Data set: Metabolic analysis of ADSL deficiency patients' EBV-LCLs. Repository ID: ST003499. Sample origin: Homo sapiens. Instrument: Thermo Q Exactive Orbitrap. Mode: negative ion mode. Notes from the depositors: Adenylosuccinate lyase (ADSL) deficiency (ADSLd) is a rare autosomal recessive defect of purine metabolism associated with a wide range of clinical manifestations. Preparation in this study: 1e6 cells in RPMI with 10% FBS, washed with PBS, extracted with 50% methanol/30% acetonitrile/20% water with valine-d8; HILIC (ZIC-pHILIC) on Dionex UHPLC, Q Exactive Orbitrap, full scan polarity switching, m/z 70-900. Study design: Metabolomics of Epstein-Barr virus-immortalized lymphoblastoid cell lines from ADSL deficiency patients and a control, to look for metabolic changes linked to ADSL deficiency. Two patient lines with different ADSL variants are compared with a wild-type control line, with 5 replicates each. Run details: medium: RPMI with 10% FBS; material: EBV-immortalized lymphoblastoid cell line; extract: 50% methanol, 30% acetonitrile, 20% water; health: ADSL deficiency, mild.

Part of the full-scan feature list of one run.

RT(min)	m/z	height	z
8.86	125.900	3.8e5	-
8.86	252.884	1.5e5	-
8.86	154.051	4.9e4	-
8.88	215.033	1.8e5	-
8.88	142.917	1.4e5	-
8.88	311.677	9.0e4	-
8.88	290.988	5.6e4	-
8.88	217.030	5.5e4	-
8.88	134.895	5.0e4	-
8.90	76.970	3.6e5	-
8.90	211.001	2.0e5	-
8.90	94.993	7.5e4	-
8.90	155.947	6.2e4	-
8.90	219.141	5.8e4	-
8.92	80.917	2.8e5	-
8.92	304.350	7.7e4	-
8.94	258.982	8.9e4	-
8.94	358.136	8.0e4	-
8.96	158.043	1.7e5	-
8.96	166.023	9.4e4	-
8.96	180.025	5.9e4	-
8.96	219.208	5.1e4	-
8.96	253.108	5.0e4	-
8.99	202.033	9.4e4	-
8.99	285.990	8.1e4	-
8.99	283.155	5.4e4	-
8.99	351.962	5.3e4	-
8.99	330.171	5.2e4	-
8.99	151.076	5.1e4	-
9.01	259.091	2.9e5	-
9.01	203.029	1.7e5	-
9.01	242.052	1.1e5	-
9.01	245.997	8.9e4	-
9.01	383.115	8.9e4	-
9.03	298.115	4.9e5	1
9.03	369.994	1.2e5	-
9.03	300.130	5.3e4	-
9.05	105.936	3.7e5	-
9.05	201.077	1.3e5	-
9.05	293.016	9.9e4	-
9.05	339.141	6.7e4	-
9.05	392.995	5.6e4	-
9.05	227.129	5.1e4	-
9.05	375.929	5.0e4	-
9.07	265.048	3.0e5	-
9.07	74.025	1.4e5	-
9.07	335.936	1.1e5	-
9.09	308.099	2.6e5	-
9.09	72.009	1.4e5	-
9.09	328.125	1.0e5	-
9.09	209.067	8.7e4	-
9.09	294.013	6.9e4	-
9.09	272.063	6.7e4	-
9.09	219.143	6.5e4	-
9.09	269.103	6.3e4	-
9.11	269.965	2.3e5	-
9.11	290.089	1.6e5	-
9.11	378.098	1.1e5	-
9.11	245.103	7.7e4	-
9.11	123.009	5.8e4	-
9.11	411.090	5.2e4	-
9.13	125.900	3.8e5	-
9.13	205.832	1.7e5	-
9.13	262.145	8.5e4	-
9.13	482.933	5.2e4	-
9.15	376.969	1.9e5	-
9.15	229.972	1.2e5	-
9.15	416.961	8.5e4	-
9.15	130.931	7.4e4	-
9.15	123.984	5.6e4	-
9.15	283.119	5.0e4	-
9.17	334.082	4.1e5	-
9.17	247.982	1.6e5	-
9.17	298.047	5.2e4	-
9.17	213.150	4.9e4	-
9.19	124.002	5.1e5	-
9.19	124.020	2.7e5	-
9.19	124.122	2.4e5	-
9.19	124.015	2.3e5	-
9.19	124.001	2.1e5	-
9.19	123.999	1.5e5	-
9.19	242.104	1.4e5	-
9.19	94.993	7.0e4	-
9.19	523.965	7.0e4	-
9.19	92.026	6.6e4	-
9.22	418.001	3.1e5	-
9.22	335.096	2.8e5	-
9.22	310.997	2.8e5	-
9.22	298.972	2.3e5	1
9.22	457.994	1.2e5	-
9.22	668.031	1.2e5	-
9.22	124.047	1.0e5	-
9.22	185.046	8.5e4	-
9.22	127.006	7.5e4	-
9.22	172.062	6.3e4	-
9.22	771.064	6.2e4	-
9.22	241.108	5.0e4	-
9.24	124.012	6.9e5	1
9.24	123.989	1.1e5	-
9.24	646.049	1.0e5	-
9.24	123.970	1.0e5	-
9.24	396.019	9.2e4	-
9.24	197.082	8.3e4	-
9.24	94.984	5.7e4	-
9.24	793.046	5.3e4	-
9.24	224.790	5.1e4	-
9.26	125.900	3.6e5	-
9.26	145.062	1.6e5	-
9.26	88.049	1.1e5	-
9.26	197.975	1.0e5	-
9.26	313.051	7.3e4	-
9.26	377.947	7.2e4	-
9.26	106.981	7.2e4	-
9.26	121.992	5.8e4	-
9.26	299.044	5.1e4	-
9.26	286.978	5.0e4	-
9.28	125.007	6.3e5	-
9.28	207.990	3.3e5	-
9.28	79.958	2.3e5	-
9.28	521.034	2.1e5	-
9.28	543.016	1.7e5	-
9.28	345.098	1.6e5	-
9.28	499.052	1.4e5	-
9.28	690.013	1.1e5	-
9.28	305.045	8.1e4	-
9.28	176.056	7.3e4	-
9.28	815.027	5.3e4	-
9.30	125.004	3.2e5	-
9.30	79.957	1.7e5	-
9.30	564.998	1.5e5	-
9.30	315.058	6.3e4	-
9.30	219.209	6.2e4	-
9.32	304.071	3.8e5	-
9.32	357.940	8.5e4	-
9.32	151.076	5.0e4	-
9.34	299.969	2.8e5	-
9.34	94.993	8.1e4	-
9.34	165.996	6.2e4	-
9.34	336.098	5.3e4	-
9.36	375.950	4.2e5	1
9.36	124.122	2.6e5	-
9.36	255.088	6.9e4	-
9.36	230.986	4.9e4	-
9.38	183.077	8.8e4	-
9.38	436.114	7.3e4	-
9.38	124.025	7.1e4	-
9.38	194.049	6.6e4	-
9.38	181.087	5.7e4	-
9.38	209.082	5.2e4	-
9.40	208.985	3.5e5	-
9.40	125.900	3.3e5	-
9.40	123.057	1.1e5	-
9.40	239.093	5.6e4	-
9.42	335.936	1.0e5	-
9.42	207.087	7.0e4	-
9.42	172.024	5.8e4	-
9.45	321.050	9.1e4	-
9.45	116.960	7.0e4	-
9.45	317.040	6.0e4	-
9.47	128.035	6.1e5	-
9.47	364.093	3.0e5	-
9.47	277.048	2.9e5	-
9.47	243.088	9.3e4	-
9.47	260.980	7.0e4	-
9.47	383.013	6.7e4	-
9.47	219.209	5.3e4	-
9.49	76.970	3.4e5	-
9.49	227.093	8.8e4	-
9.49	258.982	8.1e4	-
9.49	83.036	8.0e4	-
9.49	266.741	5.0e4	-
9.51	304.017	5.5e5	-
9.51	310.115	3.6e5	-
9.51	215.093	1.1e5	-
9.51	219.167	1.0e5	-
9.51	261.109	8.2e4	-
9.51	298.115	5.4e4	-
9.53	170.043	4.0e5	-
9.53	214.033	1.8e5	-
9.53	215.033	1.0e5	-
9.53	276.008	8.5e4	-
9.53	226.039	5.9e4	-
9.53	139.040	5.4e4	-
9.53	192.025	5.0e4	-
9.53	123.045	4.9e4	-
9.55	128.035	6.0e5	-
9.55	283.091	3.7e5	-
9.55	254.026	1.0e5	-
9.55	242.052	9.1e4	-
9.55	158.046	7.3e4	-
9.55	305.016	6.3e4	-
9.55	174.077	5.3e4	-
9.57	115.040	5.3e5	-
9.57	341.980	9.3e4	-
9.57	215.028	8.3e4	-
9.57	194.059	6.8e4	-
9.59	370.136	1.2e5	-
9.59	231.099	5.3e4	-
9.59	218.067	5.2e4	-
9.61	283.103	1.2e5	-
